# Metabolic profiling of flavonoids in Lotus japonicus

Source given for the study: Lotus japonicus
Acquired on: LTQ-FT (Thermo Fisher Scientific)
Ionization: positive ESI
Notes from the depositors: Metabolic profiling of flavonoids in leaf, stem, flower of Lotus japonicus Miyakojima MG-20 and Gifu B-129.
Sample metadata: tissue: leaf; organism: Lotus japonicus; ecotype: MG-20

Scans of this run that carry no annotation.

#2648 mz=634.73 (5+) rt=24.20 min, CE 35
**>30%** 732.66 732.32 732.07 608.82 608.28 604.68 586.23
**5-30%** 924.77 924.42 923.96 923.71 888.43 771.85 771.32 763.33 733.39 728.90 728.25 727.97 725.99 659.24 624.23 612.01 605.47 605.16 598.24 543.50 441.77

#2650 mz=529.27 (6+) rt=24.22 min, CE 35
**>30%** 771.43 674.21 673.76 673.19 615.10 594.93 592.27 591.79 588.80 586.42 586.08 544.61 543.73 520.55 516.63 514.71 512.97 510.23 507.32 507.04 499.68 499.30 498.89 457.20 456.99 432.24
**5-30%** 617.27 615.40

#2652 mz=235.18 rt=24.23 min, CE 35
**>30%** 85.92
**5-30%** 86.95

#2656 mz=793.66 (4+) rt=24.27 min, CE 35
**>30%** 996.37 988.39 987.92 924.78 924.36 923.97 888.36 765.27 764.70 760.40 760.11 732.20 725.62 725.37
**5-30%** 988.93 979.95 925.25 916.40 888.82 765.56 761.22 732.63 728.43 728.14 726.05 720.12 662.31 598.26

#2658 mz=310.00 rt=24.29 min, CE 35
**>30%** 281.89 267.80 245.99 243.96
**5-30%** 282.88 280.95 268.88 266.89 246.94 244.93 210.91 209.00 208.73 203.87 202.95 201.84 176.90
**<5%** 208.00 207.83

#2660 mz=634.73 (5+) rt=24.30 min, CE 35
**>30%** 923.95 771.77 733.08 732.85 732.58 732.34 732.02 728.30 728.11 608.50 608.19 586.10 441.95
**5-30%** 988.35 925.34 924.77 924.40 888.90 888.38 727.91 659.01 624.64 624.45 624.04 619.09 612.16 604.81 442.60

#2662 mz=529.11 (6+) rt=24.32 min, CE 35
**>30%** 771.85 674.23 673.75 673.30 615.33 595.05 594.63 591.95 591.71 586.52 586.10 544.28 516.81 514.96 514.52 510.35 507.26 506.97 499.15 498.64 450.12 432.55
**5-30%** 592.59 592.27 516.49 504.06 457.14 457.01

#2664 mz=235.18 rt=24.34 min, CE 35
**>30%** 85.92
**5-30%** 87.01

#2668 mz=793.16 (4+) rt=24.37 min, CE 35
**>30%** 989.08 988.38 987.99 924.87 924.44 923.85 888.76 765.14 764.85 764.54 760.77 760.38 760.07 732.45 732.21 633.13
**5-30%** 996.37 979.45 925.36 888.36 765.60 728.34 725.41 662.74 659.32 632.92 598.19 347.07

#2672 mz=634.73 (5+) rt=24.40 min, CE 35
**>30%** 924.36 771.36 732.82 732.54 732.24 608.40 604.92
**5-30%** 924.88 923.94 888.41 772.23 771.82 733.35 728.66 728.41 728.05 725.66 725.37 624.62 612.01 604.72 598.23 586.45 586.15 585.88 543.63 514.47 441.94

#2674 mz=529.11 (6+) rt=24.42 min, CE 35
**>30%** 772.28 771.48 673.69 673.27 608.58 595.00 591.82 586.27 586.03 544.82 544.49 543.82 516.32 514.62 510.09 507.03 498.77 498.56 450.42 445.78 432.28 425.13
**5-30%** 615.72 612.44 612.24 588.74 507.38 432.74

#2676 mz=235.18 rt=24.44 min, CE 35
**>30%** 85.91
**5-30%** 86.95

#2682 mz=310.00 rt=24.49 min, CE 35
**>30%** 281.91 267.90 246.00
**5-30%** 282.86 280.96 268.89 266.88 247.01 245.05 243.97 210.95 203.91 201.91 176.82 174.87
**<5%** 208.89 208.00

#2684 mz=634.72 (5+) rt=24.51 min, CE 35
**>30%** 732.35 608.32 604.88 586.22
**5-30%** 924.86 924.22 923.90 915.90 888.39 771.76 771.32 733.29 728.37 728.03 725.60 725.27 659.16 624.63 624.42 619.01 612.47 612.02 598.72 582.86 543.99 543.55 441.81 435.85

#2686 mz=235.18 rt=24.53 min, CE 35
**>30%** 85.95
**5-30%** 86.91

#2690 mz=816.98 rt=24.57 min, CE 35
**>30%** 441.88 439.91 437.88
**5-30%** 619.01 535.94 533.87 531.91 457.41 455.39 443.91 442.83 440.86 438.90 347.85 345.84 343.94 241.96
**<5%** 679.68 346.71 243.99

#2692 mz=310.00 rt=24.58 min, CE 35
**>30%** 281.86 267.86 245.99
**5-30%** 282.91 280.87 268.91 266.86 246.95 245.00 243.93 211.08 209.04 207.92 203.92 201.88 176.87
**<5%** 209.96 202.96

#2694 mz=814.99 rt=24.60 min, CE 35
**>30%** 439.90 437.91
**5-30%** 619.19 618.95 533.95 533.73 531.87 457.55 457.11 455.29 441.87 440.90 438.98 347.64 345.87 343.99 241.95
**<5%** 794.92 738.70 531.50 455.51 346.92 341.93

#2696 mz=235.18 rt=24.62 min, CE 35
**>30%** 85.95
**<5%** 86.93

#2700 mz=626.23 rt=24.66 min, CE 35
**>30%** 446.70 428.83 270.87 253.01
**5-30%** 616.41 609.32 608.96 607.27 580.86 447.62 441.89 439.90 429.91 410.97 178.97
**<5%** 612.88 610.31 608.51 602.97 579.96 464.89 445.73 445.52 415.13 317.11 316.88

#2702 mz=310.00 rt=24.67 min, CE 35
**>30%** 281.99 267.86 245.99 243.90
**5-30%** 282.90 281.00 268.82 266.78 246.95 244.95 210.04 209.01 203.90 202.86 201.82 176.87 175.08
**<5%** 247.95 239.86 211.00 174.92

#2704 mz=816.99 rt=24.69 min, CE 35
**>30%** 441.84 439.87 437.88
**5-30%** 786.34 619.14 618.81 535.92 533.78 531.99 531.82 457.58 457.37 457.17 443.90 440.91 438.94 347.89 345.89 343.88 243.91 241.88
**<5%** 794.94 680.23 442.96

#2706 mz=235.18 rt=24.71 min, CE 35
**>30%** 85.91
**5-30%** 86.92

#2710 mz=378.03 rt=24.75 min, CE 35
**>30%** 309.92
**5-30%** 310.91 308.97

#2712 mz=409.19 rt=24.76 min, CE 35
**>30%** 204.99
**5-30%** 188.08

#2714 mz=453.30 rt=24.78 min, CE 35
**>30%** 204.99 187.99
**5-30%** 145.99
**<5%** 249.01 205.98

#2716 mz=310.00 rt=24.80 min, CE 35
**>30%** 281.92 267.87 246.00
**5-30%** 282.95 280.99 268.96 266.85 246.94 245.08 244.88 244.00 208.97 207.98 203.86 201.81 176.99 176.83
**<5%** 239.95 211.05 210.05 174.87

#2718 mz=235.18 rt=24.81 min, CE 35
**>30%** 85.96
**5-30%** 87.00

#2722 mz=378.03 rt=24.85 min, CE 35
**>30%** 309.86
**5-30%** 310.87 308.86

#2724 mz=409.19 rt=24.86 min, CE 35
**>30%** 204.96 188.00
